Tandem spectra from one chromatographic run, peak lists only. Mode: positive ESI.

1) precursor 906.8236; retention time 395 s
peaks <- data.frame(mz = c(226.951, 294.939, 770.859, 634.880, 566.898, 837.599, 177.113, 579.437, 562.993, 752.787, 555.730, 841.688, 158.962, 233.106, 702.861, 564.737, 772.186, 357.200, 472.861, 297.000, 363.932, 564.136, 388.877, 442.234, 261.070, 411.130, 273.180, 295.959),
  RelativeIntensity = c(100, 37, 30, 23, 20, 18, 16, 15, 15, 15, 14, 14, 14, 14, 14, 13, 13, 13, 13, 12, 12, 12, 12, 12, 12, 12, 11, 11))

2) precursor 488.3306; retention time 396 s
peaks <- data.frame(mz = c(488.332, 486.503, 485.356, 216.922, 486.420, 325.256, 454.806, 237.075, 420.026, 450.309, 456.837, 232.131, 455.825, 344.259, 477.832, 329.180, 391.242, 413.272, 351.692, 477.340, 172.113, 485.099, 486.349, 483.190, 349.259, 465.303, 481.284),
  RelativeIntensity = c(100, 5, 5, 4, 3, 3, 2, 2, 2, 2, 2, 2, 2, 2, 2, 2, 2, 2, 2, 2, 2, 2, 2, 2, 2, 2, 2))

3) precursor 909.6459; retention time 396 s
peaks <- data.frame(mz = c(909.653, 226.951, 362.922, 430.910, 702.870, 634.882, 770.846, 566.884, 294.938, 448.381, 419.309, 592.835, 130.076, 772.848, 158.963, 362.842, 435.302, 313.300, 868.011, 498.901, 499.926, 306.876, 593.378, 669.518, 829.755, 163.108, 774.586, 485.875),
  RelativeIntensity = c(100, 32, 22, 17, 17, 15, 14, 12, 9, 9, 8, 8, 8, 8, 7, 7, 7, 7, 7, 7, 6, 6, 6, 6, 6, 6, 6, 6))

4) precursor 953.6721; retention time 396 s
peaks <- data.frame(mz = c(953.678, 226.949, 362.924, 525.394, 783.396, 520.806, 233.117, 430.912, 472.911, 501.801, 732.301, 950.835, 524.815, 887.505, 171.117, 685.505, 388.852, 457.833, 489.197, 907.911, 774.503, 815.891, 239.044, 349.382, 363.187, 464.316, 750.117, 883.580),
  RelativeIntensity = c(100, 25, 12, 10, 8, 8, 7, 7, 7, 7, 7, 7, 6, 6, 6, 6, 6, 6, 6, 6, 6, 6, 6, 6, 6, 6, 6, 6))

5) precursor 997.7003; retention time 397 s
peaks <- data.frame(mz = c(997.705, 226.949, 430.911, 549.781, 495.581, 373.196, 657.313, 336.939, 325.091, 386.849, 652.387, 731.412, 269.961, 972.697, 239.087, 450.863, 227.962, 524.815, 341.315, 422.219, 451.391, 485.301, 951.418, 613.092, 625.847, 769.488, 930.897, 963.402),
  RelativeIntensity = c(100, 22, 17, 13, 12, 12, 12, 11, 11, 11, 11, 10, 10, 10, 10, 10, 10, 10, 9, 9, 9, 9, 9, 9, 9, 9, 9, 9))

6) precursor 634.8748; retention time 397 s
peaks <- data.frame(mz = c(593.277, 226.950, 430.915, 533.253, 362.929, 598.402, 575.304, 534.260, 576.311, 594.281, 158.965, 598.900, 599.399, 459.217, 569.385, 492.248, 498.896, 599.913, 462.238, 487.253, 461.231, 474.245, 565.267, 592.265, 165.097, 598.596, 259.916, 283.348),
  RelativeIntensity = c(100, 66, 55, 48, 41, 36, 33, 30, 27, 25, 22, 21, 21, 13, 13, 13, 11, 11, 11, 10, 10, 10, 10, 9, 9, 9, 8, 8))

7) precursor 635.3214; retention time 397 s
peaks <- data.frame(mz = c(635.321, 593.274, 594.278, 533.253, 226.950, 575.299, 362.924, 430.915, 534.256, 598.394, 158.965, 598.897, 633.422, 576.301, 569.371, 473.230, 447.209, 462.234, 498.897, 535.255, 595.282, 505.209, 460.227, 599.404, 461.230, 519.240, 577.307, 517.257),
  RelativeIntensity = c(100, 22, 17, 12, 10, 9, 9, 8, 8, 7, 6, 3, 3, 3, 2, 2, 2, 2, 2, 2, 2, 2, 2, 2, 2, 2, 2, 1))

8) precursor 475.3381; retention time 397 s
peaks <- data.frame(mz = c(475.338, 473.340, 268.846, 200.946, 188.105, 277.168, 473.500, 306.129, 444.313, 417.247, 385.310, 433.096, 472.488, 265.188, 336.923, 361.197, 429.305, 431.316, 473.204, 92.053, 269.954, 333.239, 432.313, 202.981, 430.296, 472.380, 473.450, 133.086),
  RelativeIntensity = c(100, 9, 7, 5, 5, 4, 4, 4, 4, 4, 4, 4, 4, 4, 4, 4, 4, 4, 3, 3, 3, 3, 3, 3, 3, 3, 3, 3))

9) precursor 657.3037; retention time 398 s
peaks <- data.frame(mz = c(657.301, 539.237, 620.906, 620.400, 540.244, 541.244, 226.950, 621.899, 655.457, 621.945, 249.912, 451.161, 598.122, 166.088, 354.915, 539.065, 139.069, 341.347, 639.401, 406.904, 455.307, 603.698, 621.332, 622.414, 554.870, 305.152, 298.159, 532.721),
  RelativeIntensity = c(100, 36, 19, 18, 13, 9, 8, 7, 7, 6, 6, 6, 5, 5, 5, 5, 5, 5, 5, 5, 5, 5, 5, 5, 4, 4, 4, 4))

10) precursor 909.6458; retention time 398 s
peaks <- data.frame(mz = c(909.646, 226.949, 770.838, 294.931, 702.850, 362.921, 707.155, 220.106, 371.202, 231.133, 865.728, 142.938, 486.413, 299.067, 158.966, 640.408, 772.861, 402.257, 441.306, 634.876, 770.894, 228.945, 635.331, 492.900, 495.558, 587.871, 200.950, 433.771),
  RelativeIntensity = c(100, 75, 16, 13, 12, 11, 11, 10, 10, 10, 9, 9, 9, 9, 9, 9, 9, 8, 8, 8, 8, 8, 8, 8, 8, 8, 8, 8))

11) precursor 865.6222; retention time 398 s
peaks <- data.frame(mz = c(865.620, 226.949, 430.912, 660.792, 388.848, 456.834, 533.369, 362.948, 861.771, 472.823, 538.774, 692.749, 270.114, 377.811, 320.877, 696.651, 863.533, 798.798, 289.145, 462.870, 474.278, 504.925, 530.780, 410.469, 454.834, 661.480, 855.725, 268.964),
  RelativeIntensity = c(100, 13, 12, 9, 8, 8, 8, 7, 7, 7, 6, 6, 6, 6, 6, 6, 6, 6, 6, 6, 6, 6, 6, 5, 5, 5, 5, 5))

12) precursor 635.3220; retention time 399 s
peaks <- data.frame(mz = c(635.321, 593.274, 533.253, 362.924, 226.950, 430.914, 594.276, 158.963, 498.901, 575.297, 534.253, 576.305, 595.281, 598.391, 598.893, 633.430, 432.915, 461.227, 592.271, 565.281, 489.253, 566.883, 473.232, 565.242, 146.114, 294.203, 535.268, 459.215),
  RelativeIntensity = c(100, 17, 9, 8, 7, 7, 6, 5, 4, 4, 3, 3, 3, 3, 2, 2, 1, 1, 1, 1, 1, 1, 1, 1, 1, 1, 1, 1))

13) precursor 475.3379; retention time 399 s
peaks <- data.frame(mz = c(475.336, 431.315, 472.472, 472.357, 175.068, 362.924, 444.809, 270.978, 473.383, 336.923, 473.302, 329.244, 200.953, 352.860, 385.327, 473.485),
  RelativeIntensity = c(100, 18, 14, 10, 9, 9, 9, 9, 9, 8, 8, 8, 8, 8, 8, 7))

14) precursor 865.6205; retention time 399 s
peaks <- data.frame(mz = c(865.617, 320.861, 388.863, 226.953, 728.549, 702.857, 781.657, 203.106, 335.216, 593.818, 383.251, 600.490, 530.684, 396.324, 495.347, 826.978, 584.946, 465.207, 569.376, 781.496, 606.642, 536.588, 384.772, 507.218, 554.264, 665.423, 752.291, 804.508),
  RelativeIntensity = c(100, 15, 8, 7, 7, 7, 7, 6, 6, 6, 6, 6, 6, 6, 6, 6, 6, 5, 5, 5, 5, 5, 5, 5, 5, 5, 5, 5))

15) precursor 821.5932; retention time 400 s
peaks <- data.frame(mz = c(821.595, 226.951, 331.212, 362.926, 376.165, 484.966, 226.977, 687.450, 526.858, 619.399, 702.856, 456.865, 268.938, 336.923, 382.242, 801.586, 819.517, 446.805, 817.718, 345.178, 660.780, 584.889, 242.926, 483.341, 613.445, 819.034, 389.204, 576.888),
  RelativeIntensity = c(100, 28, 12, 11, 11, 11, 11, 11, 10, 10, 9, 9, 9, 9, 9, 9, 9, 9, 9, 9, 9, 8, 8, 8, 8, 8, 8, 8))

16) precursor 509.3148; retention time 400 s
peaks <- data.frame(mz = c(509.316, 226.951, 256.263, 475.811, 506.529, 413.286, 453.770, 371.156, 476.306, 507.319, 166.086, 306.889, 252.882, 255.147, 499.368, 441.331, 256.296, 505.965, 477.253, 459.934, 437.220, 506.368, 506.852, 507.265, 313.321, 450.778, 188.106, 226.243),
  RelativeIntensity = c(100, 5, 4, 3, 2, 2, 2, 2, 2, 2, 2, 2, 2, 2, 2, 2, 2, 2, 2, 2, 2, 2, 2, 2, 1, 1, 1, 1))

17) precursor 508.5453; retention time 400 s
peaks <- data.frame(mz = c(508.546, 226.947, 256.262, 257.269, 284.343, 242.276, 373.223, 432.513, 469.351, 372.155, 284.290, 408.795, 417.350, 492.549, 285.294, 311.194, 491.427, 320.142, 216.926, 419.324, 474.813, 490.532, 506.414, 320.182, 505.316),
  RelativeIntensity = c(100, 10, 8, 5, 4, 4, 3, 3, 3, 3, 3, 3, 3, 3, 3, 3, 3, 3, 3, 3, 3, 2, 2, 2, 2))

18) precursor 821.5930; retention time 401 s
peaks <- data.frame(mz = c(821.592, 226.952, 123.948, 245.035, 819.522, 820.040, 298.256, 363.046, 525.823, 430.918, 363.942, 494.551, 158.961, 437.894, 615.316, 406.292, 620.912, 749.827, 786.496, 277.140, 414.776, 513.875, 771.669, 344.144, 685.431, 752.986, 819.570, 513.297),
  RelativeIntensity = c(100, 15, 7, 6, 6, 6, 6, 5, 5, 5, 5, 5, 5, 5, 5, 5, 5, 5, 5, 4, 4, 4, 4, 4, 4, 4, 4, 4))

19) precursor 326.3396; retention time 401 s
peaks <- data.frame(mz = c(284.294, 326.342, 285.298, 286.300, 158.966, 266.286, 196.108, 125.897, 324.356, 256.261, 250.908, 285.879, 303.011, 324.324),
  RelativeIntensity = c(100, 34, 21, 12, 5, 5, 5, 5, 5, 4, 4, 4, 4, 3))

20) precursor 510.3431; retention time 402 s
peaks <- data.frame(mz = c(508.547, 510.345, 226.951, 373.731, 256.260, 284.292, 254.148, 477.336, 270.324, 243.300, 329.253, 499.355, 276.157, 474.353, 228.148, 487.332, 289.278, 442.337, 499.843, 282.317, 485.989, 492.550, 306.898, 374.015, 507.322, 443.367, 443.828, 273.146),
  RelativeIntensity = c(100, 97, 5, 5, 3, 3, 3, 3, 3, 3, 3, 3, 2, 2, 2, 2, 2, 2, 2, 2, 2, 2, 2, 2, 2, 2, 2, 2))

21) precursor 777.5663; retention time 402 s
peaks <- data.frame(mz = c(777.566, 226.951, 774.503, 708.465, 708.944, 774.865, 433.234, 775.498, 158.963, 373.188, 658.982, 437.207, 642.936, 301.157, 775.993, 301.092, 701.263, 248.129, 397.236, 775.014, 310.913, 320.881, 430.907, 204.066, 311.057, 434.299, 277.097, 695.451),
  RelativeIntensity = c(100, 22, 16, 14, 12, 11, 10, 9, 9, 9, 8, 8, 8, 8, 8, 8, 8, 8, 8, 8, 7, 7, 7, 7, 7, 7, 7, 7))

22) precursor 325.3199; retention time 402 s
peaks <- data.frame(mz = c(284.295, 285.297, 158.964, 190.049, 286.310, 121.049, 323.208, 244.885, 256.995, 191.933, 266.291),
  RelativeIntensity = c(100, 29, 7, 5, 5, 5, 5, 4, 3, 3, 3))

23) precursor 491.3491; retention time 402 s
peaks <- data.frame(mz = c(488.831, 488.333, 489.337, 491.354, 470.969, 263.202, 216.926, 210.179, 242.286, 485.357, 487.803, 331.169, 471.134, 489.818, 488.423, 188.103, 427.289, 219.924, 392.372, 382.255, 437.195, 489.805, 270.311, 421.332, 412.372, 488.511, 421.908, 331.720),
  RelativeIntensity = c(100, 94, 71, 63, 15, 13, 13, 13, 13, 13, 13, 12, 12, 12, 11, 11, 11, 10, 10, 10, 10, 10, 10, 10, 10, 10, 9, 9))

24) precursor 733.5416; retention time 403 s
peaks <- data.frame(mz = c(733.545, 730.463, 731.478, 226.953, 730.976, 158.966, 642.421, 664.455, 227.955, 430.917, 664.937, 362.929, 155.115, 665.436, 731.997, 685.437, 729.485, 352.808, 434.888, 211.060, 216.926, 174.942, 420.891, 422.215, 626.360, 232.143, 373.194, 446.827),
  RelativeIntensity = c(100, 38, 35, 22, 21, 20, 15, 15, 13, 13, 13, 10, 10, 10, 9, 9, 8, 8, 8, 8, 8, 8, 8, 8, 8, 7, 7, 7))

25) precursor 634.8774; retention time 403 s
peaks <- data.frame(mz = c(226.951, 598.397, 430.912, 598.901, 158.963, 362.929, 599.404, 569.383, 227.956, 294.940, 593.283, 499.906, 597.171, 629.463, 498.912, 187.005, 532.379, 600.907, 534.260, 315.040, 416.144, 429.770, 597.010, 130.080, 533.252, 447.223, 593.834, 631.454),
  RelativeIntensity = c(100, 50, 38, 35, 32, 31, 12, 12, 11, 10, 10, 8, 8, 7, 7, 7, 7, 7, 7, 7, 7, 7, 7, 6, 6, 6, 6, 6))

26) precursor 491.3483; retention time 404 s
peaks <- data.frame(mz = c(488.333, 488.833, 489.332, 491.349, 256.925, 188.098, 460.353, 164.916, 425.372, 217.927, 237.115, 489.259, 288.920, 242.284, 323.249, 388.264, 420.781, 485.156, 487.851, 489.833, 231.077, 465.986, 166.987, 216.919, 226.948, 246.074, 427.141, 486.468),
  RelativeIntensity = c(100, 75, 28, 24, 12, 11, 10, 10, 10, 10, 10, 10, 10, 9, 9, 9, 9, 9, 9, 9, 9, 9, 9, 8, 8, 8, 8, 8))

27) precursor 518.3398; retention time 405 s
peaks <- data.frame(mz = c(518.347, 516.359, 158.967, 515.383, 515.012, 261.120, 516.505, 456.364, 196.993, 270.275, 210.112, 488.316, 494.972, 421.344, 430.933, 338.800, 447.892, 507.353, 263.163, 271.245, 184.882, 203.902, 515.254, 349.184, 316.925, 407.030, 451.367, 197.079),
  RelativeIntensity = c(100, 68, 57, 45, 44, 39, 37, 34, 34, 34, 32, 32, 32, 31, 31, 30, 30, 30, 29, 29, 28, 27, 27, 25, 25, 25, 25, 24))

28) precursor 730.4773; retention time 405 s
peaks <- data.frame(mz = c(730.476, 226.948, 592.811, 664.436, 686.446, 728.500, 158.965, 204.149, 298.937, 695.963, 728.464, 297.215, 498.907, 685.456, 659.375, 227.953, 294.870, 389.849, 582.193, 427.322, 716.476, 445.339, 694.932, 430.920, 467.322, 642.915, 294.976, 421.786),
  RelativeIntensity = c(100, 91, 64, 60, 58, 55, 46, 37, 37, 35, 34, 33, 32, 31, 30, 30, 29, 29, 29, 28, 28, 28, 28, 27, 27, 27, 26, 26))

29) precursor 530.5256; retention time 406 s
peaks <- data.frame(mz = c(530.524, 226.949, 158.966, 521.362, 528.543, 276.143, 510.311, 254.140, 420.812, 496.805, 226.992, 460.783, 462.331, 510.504, 384.346, 395.227, 527.315, 528.343, 183.092, 273.145, 375.887, 430.927, 485.514, 496.322, 199.121, 361.216, 527.360, 522.367),
  RelativeIntensity = c(100, 27, 13, 11, 11, 8, 8, 8, 8, 7, 7, 7, 7, 6, 6, 6, 6, 6, 5, 5, 5, 5, 5, 5, 5, 5, 5, 5))

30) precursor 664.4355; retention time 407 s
peaks <- data.frame(mz = c(664.436, 598.394, 598.897, 362.923, 628.908, 662.446, 628.415, 524.823, 226.953, 661.480, 252.879, 631.920, 430.913, 431.342, 630.903, 364.940, 644.121, 599.906, 457.853, 482.847, 484.362, 593.814, 531.848, 661.393, 486.383, 363.928, 543.888, 139.065),
  RelativeIntensity = c(100, 13, 11, 11, 10, 10, 10, 8, 8, 8, 7, 7, 6, 6, 6, 5, 5, 5, 5, 5, 5, 5, 5, 5, 5, 5, 5, 4))

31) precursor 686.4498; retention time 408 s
peaks <- data.frame(mz = c(686.448, 226.953, 683.485, 620.411, 107.971, 246.114, 348.247, 366.920, 650.931, 650.415, 332.830, 637.415, 599.401, 600.901, 590.849, 620.912, 675.933, 684.550, 249.108, 683.967, 621.894, 167.074, 667.494, 358.264, 561.305, 596.780, 682.609, 363.930),
  RelativeIntensity = c(100, 30, 17, 17, 10, 9, 9, 9, 9, 9, 9, 9, 9, 9, 8, 8, 8, 8, 8, 8, 8, 8, 8, 8, 8, 8, 8, 7))

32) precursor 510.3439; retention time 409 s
peaks <- data.frame(mz = c(508.544, 510.344, 441.294, 474.812, 226.949, 284.291, 508.419, 254.151, 316.312, 306.891, 256.261, 379.249, 376.255, 252.871, 508.470, 190.104, 188.098, 236.141, 442.293, 444.864, 507.530, 434.892, 475.307, 442.872, 508.829),
  RelativeIntensity = c(100, 80, 6, 4, 4, 3, 3, 3, 3, 3, 3, 3, 3, 2, 2, 2, 2, 2, 2, 2, 2, 2, 2, 2, 2))

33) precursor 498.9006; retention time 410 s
peaks <- data.frame(mz = c(226.950, 495.570, 158.968, 227.954, 362.927, 430.910, 496.330, 320.862, 497.323, 467.311, 496.569, 228.956, 495.655, 496.833, 184.888, 410.752, 363.924, 430.999, 373.218, 388.841, 232.133, 455.305, 111.119, 385.053, 362.985, 223.045, 294.934, 437.877),
  RelativeIntensity = c(100, 14, 13, 10, 9, 9, 7, 6, 6, 6, 5, 5, 4, 4, 4, 4, 4, 4, 3, 3, 3, 3, 3, 3, 3, 3, 3, 3))

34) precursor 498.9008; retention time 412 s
peaks <- data.frame(mz = c(226.951, 496.330, 362.925, 495.568, 158.966, 294.937, 496.830, 466.311, 496.571, 497.331, 496.799, 228.952, 430.920, 347.226, 217.081, 359.116, 476.283, 135.057, 479.978, 475.958, 434.887, 460.467, 341.130, 495.651, 263.144, 188.106, 227.951, 466.823),
  RelativeIntensity = c(100, 28, 18, 14, 11, 10, 10, 7, 7, 7, 6, 6, 6, 5, 4, 4, 4, 4, 4, 4, 4, 4, 4, 4, 4, 3, 3, 3))

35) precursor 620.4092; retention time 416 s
peaks <- data.frame(mz = c(620.410, 554.369, 618.440, 584.388, 568.363, 226.955, 281.017, 310.312, 430.902, 597.373, 417.858, 167.087, 385.237, 443.228, 584.886, 510.765, 549.369, 200.955, 335.110, 484.854, 503.317, 609.886, 337.168, 380.280, 512.417, 378.346, 404.900, 459.729),
  RelativeIntensity = c(100, 14, 10, 9, 6, 6, 6, 6, 6, 6, 6, 6, 6, 6, 5, 5, 5, 5, 5, 5, 5, 5, 5, 5, 5, 5, 5, 5))

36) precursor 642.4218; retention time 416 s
peaks <- data.frame(mz = c(642.423, 640.440, 226.952, 158.969, 606.885, 576.877, 177.109, 566.883, 542.649, 607.411, 362.924, 620.420, 631.910, 639.422, 136.114, 438.185, 510.837, 577.390, 562.211, 488.836, 554.358, 532.524, 371.176, 386.202, 607.372, 133.084, 238.938, 245.137),
  RelativeIntensity = c(100, 20, 19, 16, 14, 12, 12, 12, 12, 12, 11, 11, 9, 9, 9, 9, 9, 9, 8, 8, 8, 8, 8, 8, 8, 7, 7, 7))

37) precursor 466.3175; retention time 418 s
peaks <- data.frame(mz = c(466.316, 226.950, 315.229, 243.285, 158.962, 430.924, 179.067, 242.276, 362.185, 463.554, 211.062, 214.246, 369.268, 398.240, 455.836, 464.465, 284.736, 464.237, 406.187, 416.277, 464.366),
  RelativeIntensity = c(100, 23, 10, 10, 10, 9, 9, 9, 9, 9, 8, 8, 8, 8, 8, 8, 8, 8, 7, 7, 7))

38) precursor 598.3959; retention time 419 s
peaks <- data.frame(mz = c(598.396, 226.948, 563.355, 158.965, 596.393, 362.926, 555.447, 562.876, 554.452, 232.130, 430.912, 532.364, 330.166, 557.468, 595.380, 362.974, 144.078, 193.084, 553.857, 280.897, 532.854, 238.905, 200.951, 288.182, 363.930, 560.877, 260.869, 562.366),
  RelativeIntensity = c(100, 14, 7, 7, 7, 6, 6, 5, 5, 4, 4, 4, 4, 4, 3, 3, 3, 3, 3, 3, 3, 3, 3, 3, 3, 3, 3, 3))

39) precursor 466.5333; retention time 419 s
peaks <- data.frame(mz = c(466.534, 226.951, 185.120, 399.277, 398.860, 147.123, 192.063, 464.336, 369.869, 463.316, 421.246, 439.082, 464.478, 271.323, 421.217, 201.044, 227.202, 265.967, 399.222, 362.928, 430.917, 294.938, 352.797, 398.244),
  RelativeIntensity = c(100, 15, 7, 7, 7, 7, 6, 6, 6, 6, 6, 6, 6, 6, 6, 6, 5, 5, 5, 5, 5, 5, 5, 5))

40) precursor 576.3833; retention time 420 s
peaks <- data.frame(mz = c(576.385, 226.948, 573.909, 565.405, 574.410, 441.295, 540.360, 573.441, 235.129, 553.357, 566.406, 573.401, 573.367, 442.872, 565.888, 430.908, 464.878, 443.303, 123.084, 574.335, 507.159, 362.956, 553.684, 158.967, 574.698, 269.040, 540.871, 417.282),
  RelativeIntensity = c(100, 7, 6, 5, 4, 4, 4, 4, 3, 3, 3, 3, 3, 3, 3, 3, 3, 3, 2, 2, 2, 2, 2, 2, 2, 2, 2, 2))

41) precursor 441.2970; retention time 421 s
peaks <- data.frame(mz = c(441.299, 362.337, 439.517, 292.054, 438.783, 438.276, 341.336, 422.465, 171.016, 377.245, 226.951, 426.167, 375.268, 362.937, 364.349, 189.016, 421.419, 439.335, 371.161, 189.090, 372.152, 382.295, 438.499),
  RelativeIntensity = c(100, 13, 11, 8, 8, 8, 7, 7, 6, 6, 6, 6, 6, 6, 6, 5, 5, 5, 5, 5, 5, 5, 5))

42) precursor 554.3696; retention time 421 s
peaks <- data.frame(mz = c(554.372, 508.544, 551.594, 518.347, 552.389, 298.915, 551.346, 461.255, 210.119, 290.197, 488.819, 544.358, 270.316, 311.324, 509.405, 174.987, 239.241, 254.284, 284.908, 510.403, 552.033, 226.952, 247.829, 274.147, 481.263, 538.616, 184.888, 276.154),
  RelativeIntensity = c(100, 9, 8, 8, 7, 6, 6, 5, 5, 5, 5, 5, 5, 5, 5, 4, 4, 4, 4, 4, 4, 4, 4, 4, 4, 4, 4, 4))

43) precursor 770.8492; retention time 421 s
peaks <- data.frame(mz = c(226.951, 430.916, 634.885, 158.964, 566.892, 362.929, 498.904, 566.930, 686.452, 738.465, 182.907, 499.908, 159.967, 738.968, 243.940, 295.092, 406.232, 243.101, 619.501, 153.161, 398.241, 441.300, 465.286, 702.870, 702.923, 706.519, 175.134, 509.581),
  RelativeIntensity = c(100, 43, 35, 34, 32, 21, 20, 18, 17, 16, 12, 11, 11, 11, 11, 11, 11, 10, 10, 10, 10, 10, 9, 9, 9, 9, 9, 9))

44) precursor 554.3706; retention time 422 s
peaks <- data.frame(mz = c(554.373, 488.329, 420.883, 439.258, 508.546, 226.951, 516.531, 300.174, 417.251, 551.577, 506.234, 524.364, 551.364, 552.346, 542.771, 552.604, 506.332, 543.889, 551.889, 228.019, 203.098, 417.729, 298.315, 97.097, 402.294, 508.318, 552.395, 282.310),
  RelativeIntensity = c(100, 8, 7, 7, 7, 6, 6, 6, 6, 6, 5, 5, 5, 5, 5, 5, 5, 5, 5, 5, 5, 5, 4, 4, 4, 4, 4, 4))

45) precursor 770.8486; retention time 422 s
peaks <- data.frame(mz = c(226.950, 430.915, 498.904, 158.965, 362.928, 566.891, 634.882, 383.159, 700.479, 767.540, 245.160, 304.917, 410.850, 261.227, 417.025, 290.963, 294.940, 280.124, 568.895, 684.515, 185.059, 349.229, 703.870, 767.500, 686.944, 265.134, 441.296, 448.242),
  RelativeIntensity = c(100, 58, 56, 37, 28, 20, 16, 15, 14, 13, 12, 12, 12, 11, 11, 11, 10, 10, 10, 10, 9, 9, 9, 9, 9, 9, 9, 9))

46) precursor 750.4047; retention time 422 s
peaks <- data.frame(mz = c(709.382, 711.379, 710.385, 712.383, 693.355, 226.952, 747.849, 683.490, 713.391, 159.964, 746.861, 404.209, 298.941, 525.828, 292.959, 347.253, 712.477, 448.887, 717.466, 144.088, 441.289, 560.284, 301.218, 664.327, 665.410, 297.140, 745.806, 479.212),
  RelativeIntensity = c(100, 41, 35, 14, 11, 8, 7, 6, 6, 5, 5, 5, 5, 5, 5, 5, 5, 4, 4, 4, 4, 4, 4, 4, 4, 4, 4, 4))

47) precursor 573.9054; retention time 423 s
peaks <- data.frame(mz = c(531.533, 570.829, 442.869, 228.027, 541.847, 570.863, 542.766, 440.251, 566.387, 341.337, 309.178, 107.967, 353.205, 571.363, 527.376, 540.352, 380.273, 571.871, 504.788, 510.345, 541.353, 226.952, 402.019, 570.701, 233.114, 253.285, 441.300, 231.044),
  RelativeIntensity = c(100, 96, 95, 84, 83, 82, 78, 76, 74, 72, 71, 67, 67, 67, 66, 66, 64, 64, 63, 63, 63, 61, 61, 61, 59, 59, 59, 58))

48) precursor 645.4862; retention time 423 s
peaks <- data.frame(mz = c(642.424, 642.926, 643.433, 645.490, 597.446, 158.966, 226.948, 383.258, 643.923, 498.899, 641.448, 183.101, 232.152, 273.139, 614.394, 240.903, 242.921, 613.378, 285.197, 309.133, 576.890, 604.493, 562.873, 576.149, 136.114, 517.545, 303.154, 317.234),
  RelativeIntensity = c(100, 65, 52, 30, 23, 18, 16, 14, 14, 10, 10, 10, 9, 9, 9, 9, 9, 9, 9, 9, 9, 9, 9, 9, 8, 8, 8, 8))

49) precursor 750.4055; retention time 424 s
peaks <- data.frame(mz = c(709.381, 711.375, 710.381, 712.378, 695.359, 226.954, 746.859, 693.347, 465.208, 746.968, 260.940, 685.441, 430.954, 716.456, 747.852, 694.355, 747.648, 336.222, 712.504, 748.522, 388.847, 346.793, 527.329, 623.399, 457.198, 710.456, 717.986, 313.036),
  RelativeIntensity = c(100, 70, 43, 38, 9, 9, 8, 7, 6, 6, 6, 6, 6, 6, 5, 5, 5, 5, 5, 5, 5, 5, 5, 5, 5, 5, 5, 5))

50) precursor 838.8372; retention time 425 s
peaks <- data.frame(mz = c(226.950, 566.888, 702.859, 430.911, 634.868, 770.848, 362.921, 591.879, 836.651, 296.947, 585.221, 228.954, 530.539, 293.101, 653.367, 635.877, 703.366, 475.784, 294.935, 567.895, 788.265, 336.949, 836.509, 313.191, 342.278, 752.465, 441.299, 498.898),
  RelativeIntensity = c(100, 31, 25, 21, 16, 14, 13, 12, 10, 10, 9, 9, 9, 8, 8, 8, 8, 8, 8, 8, 8, 7, 7, 7, 7, 7, 7, 7))

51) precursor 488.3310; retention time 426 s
peaks <- data.frame(mz = c(488.330, 486.496, 485.349, 216.929, 226.952, 221.138, 345.263, 232.127, 485.859, 486.387, 276.153, 177.115, 395.725, 485.790, 334.855, 254.137, 389.369, 423.888, 144.077, 189.018, 200.948, 486.277, 353.058, 452.307, 342.351),
  RelativeIntensity = c(100, 15, 13, 9, 9, 8, 8, 6, 6, 6, 6, 6, 5, 5, 5, 5, 5, 5, 4, 4, 4, 4, 4, 4, 4))

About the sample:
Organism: Cyanobacteria
MS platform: maXis
Preparation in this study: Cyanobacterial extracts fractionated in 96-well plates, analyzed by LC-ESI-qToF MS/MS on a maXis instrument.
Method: LC-ESI-qToF MS/MS, maXis
Study: Cyanobacteria
MassIVE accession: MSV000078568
